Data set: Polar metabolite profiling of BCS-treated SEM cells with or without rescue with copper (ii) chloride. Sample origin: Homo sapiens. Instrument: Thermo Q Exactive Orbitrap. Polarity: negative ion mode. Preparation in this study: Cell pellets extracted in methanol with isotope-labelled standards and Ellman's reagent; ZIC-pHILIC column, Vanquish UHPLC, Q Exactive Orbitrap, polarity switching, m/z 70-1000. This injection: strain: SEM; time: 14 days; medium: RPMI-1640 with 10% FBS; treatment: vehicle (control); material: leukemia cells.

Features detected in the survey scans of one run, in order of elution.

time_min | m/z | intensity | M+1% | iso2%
2.73 | 83.014 | 1.5e6 | - | -
2.73 | 241.036 | 5.7e5 | 12 | -
2.73 | 549.969 | 2.4e5 | - | -
2.73 | 261.041 | 2.2e5 | - | -
2.73 | 217.036 | 2.1e5 | - | -
2.73 | 398.970 | 1.3e5 | - | -
2.76 | 109.029 | 2.4e5 | - | -
2.76 | 163.040 | 1.1e5 | - | -
2.78 | 305.031 | 1.7e6 | 15 | -
2.78 | 490.881 | 7.1e5 | 19 | -
2.78 | 194.046 | 3.1e5 | - | -
2.78 | 364.061 | 2.1e5 | - | -
2.78 | 126.905 | 1.9e5 | - | -
2.78 | 170.009 | 1.3e5 | - | -
2.78 | 182.010 | 1.3e5 | - | -
2.78 | 169.995 | 1.0e5 | - | -
2.81 | 101.061 | 1.1e6 | - | -
2.81 | 209.009 | 3.4e5 | - | -
2.81 | 549.950 | 3.4e5 | - | -
2.81 | 297.062 | 2.6e5 | 16 | -
2.81 | 85.029 | 2.4e5 | - | -
2.81 | 413.942 | 2.1e5 | - | -
2.81 | 98.025 | 1.8e5 | - | -
2.81 | 284.024 | 1.6e5 | - | -
2.81 | 233.972 | 1.1e5 | - | -
2.81 | 153.979 | 1.1e5 | - | -
2.83 | 335.041 | 3.3e5 | - | -
2.83 | 429.022 | 1.7e5 | 25 | -
2.83 | 492.876 | 1.5e5 | 23 | -
2.83 | 116.929 | 1.4e5 | - | -
2.83 | 257.067 | 1.2e5 | - | -
2.86 | 149.024 | 5.0e5 | - | -
2.86 | 167.035 | 2.7e5 | - | -
2.86 | 157.051 | 2.1e5 | - | -
2.86 | 306.968 | 1.5e5 | - | -
2.86 | 247.046 | 1.4e5 | - | -
2.86 | 396.947 | 1.0e5 | - | -
2.86 | 149.010 | 9.9e4 | - | -
2.88 | 211.025 | 1.4e6 | 11 | -
2.88 | 197.009 | 2.6e5 | - | -
2.88 | 339.036 | 2.0e5 | - | -
2.88 | 109.041 | 1.4e5 | - | -
2.88 | 209.046 | 1.3e5 | - | -
2.90 | 407.002 | 1.0e6 | 17 | 8
2.90 | 435.014 | 1.4e5 | - | -
2.91 | 190.055 | 8.2e5 | 8 | -
2.91 | 178.051 | 4.4e5 | - | -
2.91 | 192.013 | 2.0e5 | - | -
2.91 | 121.041 | 1.3e5 | - | -
2.91 | 102.002 | 1.3e5 | - | -
2.91 | 132.013 | 1.3e5 | - | -
2.91 | 442.932 | 1.1e5 | 15 | -
2.91 | 352.991 | 1.1e5 | - | -
2.91 | 185.009 | 1.0e5 | - | -
2.91 | 550.953 | 9.8e4 | - | -
2.93 | 255.051 | 2.1e5 | 6 | -
2.93 | 192.067 | 4.0e5 | - | -
2.93 | 113.024 | 2.1e5 | - | -
2.93 | 127.040 | 1.9e5 | - | -
2.93 | 169.026 | 1.9e5 | - | -
2.93 | 182.046 | 1.8e5 | - | -
2.93 | 325.057 | 1.4e5 | 7 | -
2.95 | 353.049 | 1.1e6 | 20 | 5
2.95 | 366.971 | 3.0e5 | - | -
2.95 | 371.017 | 1.6e5 | 15 | 6
2.96 | 415.007 | 5.0e5 | 16 | 12
2.96 | 198.954 | 3.3e5 | - | -
2.96 | 141.019 | 2.1e5 | - | -
2.96 | 166.016 | 1.4e5 | - | -
2.96 | 409.151 | 1.3e5 | 12 | -
2.96 | 166.023 | 1.1e5 | - | -
2.96 | 267.051 | 1.1e5 | - | -
2.98 | 133.087 | 2.1e5 | - | -
2.98 | 113.036 | 1.5e5 | - | -
2.98 | 186.114 | 1.3e5 | - | -
3.01 | 258.921 | 3.6e5 | - | -
3.01 | 243.992 | 1.4e5 | - | -
3.01 | 199.983 | 1.3e5 | - | -
3.01 | 257.925 | 1.1e5 | - | -
3.01 | 197.958 | 1.1e5 | - | -
3.03 | 276.932 | 2.1e5 | - | -
3.03 | 131.035 | 1.4e5 | - | -
3.03 | 168.050 | 9.4e4 | - | -
3.05 | 298.914 | 1.9e5 | - | -
3.06 | 222.982 | 9.4e5 | - | -
3.06 | 197.021 | 4.0e5 | - | -
3.06 | 446.971 | 3.1e5 | - | -
3.06 | 147.020 | 2.5e5 | - | -
3.06 | 154.948 | 1.7e5 | - | -
3.06 | 150.990 | 1.5e5 | - | -
3.06 | 232.925 | 9.5e4 | - | -
3.08 | 313.057 | 2.3e5 | - | -
3.08 | 166.054 | 1.7e6 | 8 | -
3.08 | 172.958 | 4.4e5 | - | -
3.08 | 183.012 | 2.8e5 | - | -
3.08 | 176.039 | 1.4e5 | - | -
3.08 | 184.992 | 1.0e5 | - | -
3.08 | 96.970 | 1.0e5 | - | -
3.08 | 228.205 | 1.0e5 | - | -
3.08 | 181.014 | 9.7e4 | - | -
3.08 | 71.014 | 9.6e4 | - | -
3.10 | 280.903 | 1.1e5 | - | -
3.11 | 111.013 | 3.1e5 | - | -
3.11 | 111.012 | 2.5e5 | - | -
3.11 | 183.066 | 1.1e5 | - | -
3.13 | 108.996 | 1.6e5 | - | -
3.13 | 122.025 | 1.5e5 | - | -
3.13 | 269.030 | 1.2e5 | - | -
3.13 | 118.041 | 1.0e5 | - | -
3.15 | 397.947 | 4.8e5 | - | -
3.16 | 110.977 | 2.1e5 | - | -
3.16 | 155.035 | 1.1e5 | - | -
3.18 | 120.999 | 6.1e5 | - | -
3.18 | 211.061 | 5.8e5 | - | -
3.18 | 259.046 | 4.2e5 | - | -
3.18 | 309.062 | 3.7e5 | 18 | -
3.18 | 480.891 | 3.4e5 | - | -
3.18 | 742.956 | 2.8e5 | - | -
3.18 | 447.015 | 2.4e5 | 22 | -
3.18 | 159.066 | 2.2e5 | - | -
3.18 | 243.051 | 2.1e5 | - | -
3.18 | 444.973 | 1.8e5 | - | -
3.18 | 139.040 | 1.4e5 | - | -
3.18 | 371.066 | 1.2e5 | - | -
3.18 | 88.004 | 1.1e5 | - | -
3.18 | 329.052 | 9.4e4 | - | -
3.20 | 285.025 | 1.4e5 | - | -
3.21 | 287.041 | 4.8e5 | 10 | -
3.21 | 199.025 | 2.4e5 | - | -
3.21 | 150.002 | 2.0e5 | - | -
3.21 | 348.978 | 2.0e5 | 33 | -
3.21 | 117.056 | 1.6e5 | - | -
3.21 | 231.051 | 1.6e5 | - | -
3.21 | 217.035 | 1.6e5 | - | -
3.21 | 173.046 | 1.3e5 | - | -
3.21 | 394.976 | 1.2e5 | - | -
3.21 | 346.981 | 1.1e5 | - | -
3.23 | 253.035 | 1.4e5 | - | -
3.23 | 343.067 | 9.6e4 | - | -
3.23 | 128.035 | 2.8e5 | - | -
3.23 | 145.051 | 2.4e5 | - | -
3.23 | 239.060 | 1.9e5 | - | -
3.23 | 186.004 | 1.4e5 | - | -
3.23 | 283.046 | 1.1e5 | - | -
3.26 | 167.994 | 8.4e5 | - | -
3.26 | 136.004 | 7.2e5 | - | -
3.26 | 143.035 | 1.9e5 | - | -
3.26 | 147.030 | 1.5e5 | - | -
3.28 | 204.981 | 6.0e5 | - | -
3.28 | 224.028 | 4.5e5 | - | -
3.28 | 166.999 | 4.2e5 | - | -
3.28 | 257.030 | 3.1e5 | - | -
3.28 | 322.981 | 2.1e5 | - | -
3.28 | 370.973 | 2.1e5 | - | -
3.28 | 185.046 | 1.8e5 | - | -
3.28 | 153.987 | 1.6e5 | - | -
3.28 | 488.911 | 1.2e5 | - | -
3.30 | 319.970 | 1.3e6 | 14 | -
3.30 | 448.920 | 8.2e5 | - | -
3.31 | 92.014 | 2.5e5 | - | -
3.31 | 100.986 | 1.8e5 | - | -
3.31 | 275.041 | 1.6e5 | - | -
3.31 | 375.939 | 1.3e5 | - | -
3.31 | 215.056 | 1.2e5 | - | -
3.31 | 271.046 | 1.2e5 | - | -
3.33 | 87.045 | 7.2e5 | - | -
3.33 | 453.991 | 4.8e5 | 28 | -
3.33 | 171.030 | 4.3e5 | - | -
3.33 | 168.030 | 3.5e5 | - | -
3.33 | 464.893 | 1.8e5 | - | -
3.33 | 584.910 | 1.7e5 | - | -
3.33 | 170.010 | 1.4e5 | - | -
3.33 | 413.960 | 1.4e5 | - | -
3.33 | 96.960 | 1.1e5 | - | -
3.33 | 120.045 | 9.5e4 | - | -
3.35 | 554.933 | 1.5e5 | - | -
3.36 | 156.959 | 1.4e6 | - | -
3.36 | 120.999 | 4.3e5 | - | -
3.36 | 123.999 | 3.9e5 | - | -
3.36 | 123.994 | 3.8e5 | - | -
3.36 | 898.850 | 2.3e5 | - | -
3.36 | 87.009 | 2.0e5 | - | -
3.36 | 154.981 | 2.0e5 | - | -
3.36 | 183.030 | 1.9e5 | - | -
3.38 | 89.024 | 1.0e6 | - | -
3.38 | 117.019 | 7.3e5 | - | -
3.38 | 552.935 | 6.2e5 | 27 | -
3.38 | 161.009 | 5.3e5 | - | -
3.38 | 179.035 | 4.5e5 | - | -
3.38 | 135.030 | 4.3e5 | - | -
3.38 | 112.987 | 4.3e5 | - | -
3.38 | 213.041 | 3.0e5 | - | -
3.38 | 99.009 | 2.7e5 | - | -
3.38 | 71.014 | 1.7e5 | - | -
3.38 | 139.051 | 1.7e5 | - | -
3.38 | 184.969 | 1.6e5 | - | -
3.38 | 321.966 | 1.3e5 | - | -
3.38 | 526.862 | 9.6e4 | - | -
3.40 | 307.046 | 1.2e5 | - | -
3.40 | 608.889 | 1.0e5 | - | -
3.40 | 121.029 | 1.5e6 | - | -
3.40 | 290.979 | 4.7e5 | - | -
3.40 | 462.901 | 3.6e5 | - | -
3.40 | 96.977 | 3.1e5 | - | -
3.40 | 908.840 | 2.1e5 | - | -
3.40 | 181.051 | 1.9e5 | - | -
3.40 | 164.035 | 1.8e5 | - | -
3.40 | 249.171 | 1.7e5 | - | -
3.40 | 161.046 | 1.7e5 | - | -
3.40 | 92.998 | 1.7e5 | - | -
3.40 | 153.975 | 1.7e5 | - | -
3.40 | 147.030 | 1.3e5 | - | -
3.42 | 408.981 | 1.1e5 | - | -
3.43 | 151.981 | 7.4e5 | - | -
3.43 | 153.988 | 2.9e5 | - | -
3.43 | 404.930 | 2.5e5 | - | -
3.43 | 262.018 | 2.4e5 | - | -
3.43 | 127.076 | 1.8e5 | - | -
3.43 | 109.987 | 1.7e5 | - | -
3.43 | 366.989 | 1.5e5 | - | -
3.43 | 239.020 | 1.5e5 | - | -
3.43 | 106.995 | 1.5e5 | - | -
3.43 | 94.990 | 1.1e5 | - | -
3.45 | 461.907 | 7.7e5 | - | -
3.45 | 876.870 | 9.3e5 | 42 | -
3.45 | 251.020 | 6.4e5 | - | -
3.45 | 185.112 | 3.1e5 | - | -
3.45 | 363.109 | 2.1e5 | - | -
3.45 | 449.922 | 1.6e5 | - | -
3.45 | 117.056 | 1.6e5 | - | -
3.45 | 638.029 | 1.6e5 | - | -
3.45 | 294.969 | 1.5e5 | - | -
3.45 | 244.026 | 1.1e5 | - | -
3.48 | 274.984 | 6.6e5 | - | -
3.48 | 76.012 | 3.0e5 | - | -
3.48 | 858.884 | 2.6e5 | - | -
3.48 | 308.960 | 2.0e5 | - | -
3.48 | 152.939 | 1.6e5 | - | -
3.48 | 301.995 | 1.3e5 | - | -
3.50 | 392.986 | 7.9e5 | - | -
3.50 | 366.978 | 6.5e5 | - | -
3.50 | 426.703 | 6.3e5 | 17 | -
3.50 | 431.933 | 3.4e5 | - | -
3.50 | 427.891 | 2.9e5 | - | -
3.50 | 426.828 | 1.7e5 | - | -
3.50 | 427.861 | 1.6e5 | - | -
3.50 | 855.891 | 1.7e6 | 83 | -
3.50 | 151.963 | 1.0e6 | - | -
3.50 | 886.860 | 6.1e5 | - | -
3.50 | 367.971 | 4.4e5 | - | -
3.50 | 221.009 | 3.9e5 | - | -
3.50 | 177.997 | 2.7e5 | - | -
3.50 | 137.978 | 2.6e5 | - | -
3.50 | 220.147 | 1.7e5 | - | -
3.50 | 140.989 | 1.6e5 | - | -
3.50 | 143.035 | 1.6e5 | - | -
3.50 | 146.025 | 1.5e5 | - | -
3.50 | 199.960 | 1.2e5 | - | -
3.53 | 426.913 | 1.9e6 | - | -
3.53 | 430.940 | 5.6e5 | - | -
3.53 | 127.968 | 3.0e5 | - | -
3.53 | 400.949 | 2.5e5 | - | -
3.53 | 414.920 | 2.5e5 | - | -
3.53 | 167.958 | 2.3e5 | - | -
3.53 | 183.030 | 1.8e5 | - | -
3.53 | 83.991 | 1.8e5 | - | -
3.53 | 450.915 | 1.6e5 | - | -
3.53 | 307.962 | 1.6e5 | - | -
3.53 | 247.046 | 1.3e5 | - | -
3.55 | 520.963 | 3.2e5 | - | -
3.55 | 428.000 | 2.7e5 | - | -
3.55 | 106.736 | 5.7e5 | - | -
3.55 | 216.933 | 4.6e5 | - | -
3.55 | 184.970 | 4.0e5 | - | -
3.55 | 431.253 | 3.5e5 | - | -
3.55 | 165.056 | 2.1e5 | - | -
3.55 | 126.990 | 1.9e5 | - | -
3.55 | 154.996 | 1.6e5 | - | -
3.58 | 155.000 | 1.0e6 | - | -
3.58 | 426.709 | 6.3e5 | - | -
3.58 | 76.970 | 4.6e5 | - | -
3.58 | 184.953 | 3.8e5 | - | -
3.58 | 139.981 | 3.4e5 | - | -
3.58 | 888.857 | 3.2e5 | - | -
3.58 | 299.041 | 2.9e5 | - | -
3.58 | 108.995 | 2.3e5 | - | -
3.60 | 230.947 | 1.9e6 | - | -
3.60 | 101.024 | 7.0e5 | - | -
3.60 | 153.988 | 6.7e5 | - | -
3.60 | 384.943 | 4.6e5 | - | -
3.60 | 92.998 | 3.8e5 | - | -
3.60 | 73.029 | 3.5e5 | - | -
3.60 | 150.986 | 3.2e5 | - | -
3.60 | 168.067 | 2.8e5 | - | -
3.60 | 158.127 | 2.2e5 | - | -
3.62 | 430.929 | 1.9e6 | - | -
3.62 | 426.692 | 5.5e5 | - | -
3.62 | 340.953 | 1.8e6 | - | -
3.62 | 220.179 | 5.0e5 | - | -
3.62 | 221.009 | 4.1e5 | - | -
3.62 | 186.965 | 2.9e5 | - | -
3.62 | 262.962 | 2.2e5 | - | -
3.65 | 339.961 | 1.6e6 | - | -
3.65 | 426.962 | 1.3e6 | - | -
3.65 | 200.956 | 1.3e6 | - | -
3.65 | 844.898 | 7.8e5 | - | -
3.65 | 139.963 | 6.6e5 | - | -
3.65 | 260.923 | 5.8e5 | - | -
3.65 | 99.009 | 3.5e5 | - | -
3.65 | 124.012 | 3.4e5 | - | -
3.67 | 426.890 | 1.5e6 | - | -
3.67 | 422.686 | 3.5e5 | - | -
3.67 | 156.966 | 1.3e6 | - | -
3.67 | 168.966 | 5.4e5 | - | -
3.67 | 199.948 | 4.4e5 | - | -
3.67 | 91.437 | 4.2e5 | - | -
3.67 | 171.961 | 3.5e5 | - | -
3.69 | 290.957 | 4.4e5 | - | -
3.70 | 128.964 | 1.5e6 | - | -
3.70 | 113.960 | 8.4e5 | - | -
3.70 | 426.899 | 7.7e5 | - | -
3.70 | 153.988 | 7.1e5 | - | -
3.70 | 87.996 | 4.7e5 | - | -
3.70 | 153.039 | 4.0e5 | - | -
3.70 | 234.970 | 3.6e5 | - | -
3.70 | 140.989 | 3.1e5 | - | -
3.72 | 141.955 | 1.0e6 | - | -
3.72 | 120.999 | 7.8e5 | - | -
3.72 | 108.975 | 5.7e5 | - | -
3.75 | 152.983 | 9.8e5 | - | -
3.75 | 94.996 | 9.4e5 | - | -
3.75 | 231.955 | 8.2e5 | - | -
3.75 | 92.014 | 7.9e5 | - | -
3.77 | 263.972 | 4.7e5 | - | -
3.79 | 144.959 | 1.0e6 | - | -
3.79 | 170.991 | 9.0e5 | - | -
3.79 | 155.963 | 8.7e5 | - | -
3.79 | 275.013 | 5.3e5 | - | -
3.81 | 277.992 | 1.5e6 | - | -
3.82 | 212.965 | 1.7e6 | - | -
3.82 | 167.005 | 1.5e6 | - | -
3.82 | 139.023 | 1.1e6 | - | -
3.82 | 190.970 | 1.1e6 | - | -
3.82 | 109.983 | 8.0e5 | - | -
3.84 | 87.996 | 1.5e6 | - | -
3.84 | 164.018 | 1.4e6 | - | -
3.84 | 261.958 | 1.1e6 | - | -
3.84 | 95.014 | 8.5e5 | - | -
3.84 | 138.942 | 7.6e5 | - | -
3.84 | 230.962 | 7.4e5 | - | -
3.84 | 306.842 | 6.4e5 | - | -
3.87 | 188.984 | 1.0e6 | - | -
3.89 | 185.961 | 1.7e6 | - | -
3.89 | 398.795 | 9.6e5 | - | -
3.89 | 243.989 | 8.1e5 | - | -
3.89 | 255.986 | 6.5e5 | - | -
3.92 | 108.003 | 9.8e5 | - | -
3.94 | 214.995 | 1.6e6 | - | -
3.94 | 233.977 | 1.2e6 | - | -
3.94 | 212.018 | 1.2e6 | - | -
3.94 | 230.004 | 9.0e5 | - | -
3.96 | 207.982 | 1.9e6 | - | -
3.99 | 243.985 | 1.7e6 | - | -
3.99 | 398.805 | 1.7e6 | - | -
3.99 | 391.181 | 1.6e6 | - | -
4.01 | 126.986 | 1.7e6 | - | -
4.01 | 459.913 | 1.1e6 | - | -
4.01 | 263.972 | 1.1e6 | - | -
4.03 | 243.988 | 1.0e6 | - | -
4.04 | 154.997 | 1.6e6 | - | -
4.04 | 184.023 | 1.4e6 | - | -
4.06 | 306.843 | 9.5e5 | - | -
4.06 | 293.175 | 9.2e5 | - | -
4.09 | 257.936 | 1.7e6 | - | -
4.09 | 173.007 | 1.6e6 | - | -
4.09 | 353.974 | 1.4e6 | - | -
4.11 | 255.977 | 1.6e6 | - | -
4.11 | 201.996 | 1.2e6 | - | -
4.13 | 168.046 | 1.7e6 | - | -
4.13 | 139.030 | 1.6e6 | - | -
4.18 | 214.995 | 1.8e6 | - | -
4.18 | 156.002 | 1.5e6 | - | -
4.23 | 307.128 | 1.1e6 | - | -
4.25 | 303.957 | 1.0e6 | - | -
4.26 | 351.011 | 1.4e6 | - | -
4.28 | 88.106 | 1.7e6 | - | -
4.28 | 306.842 | 1.3e6 | - | -
4.30 | 198.986 | 1.9e6 | - | -
4.30 | 812.924 | 1.8e6 | - | -
4.33 | 138.943 | 1.7e6 | - | -
4.35 | 258.873 | 1.5e6 | - | -
4.38 | 458.908 | 1.8e6 | - | -
4.38 | 247.977 | 1.8e6 | - | -
4.38 | 236.969 | 1.6e6 | - | -
4.40 | 241.974 | 1.8e6 | - | -
4.45 | 155.966 | 1.8e6 | - | -
4.47 | 261.193 | 1.1e6 | - | -
4.50 | 229.974 | 1.7e6 | - | -
4.50 | 275.014 | 1.4e6 | - | -
4.57 | 236.970 | 1.3e6 | - | -
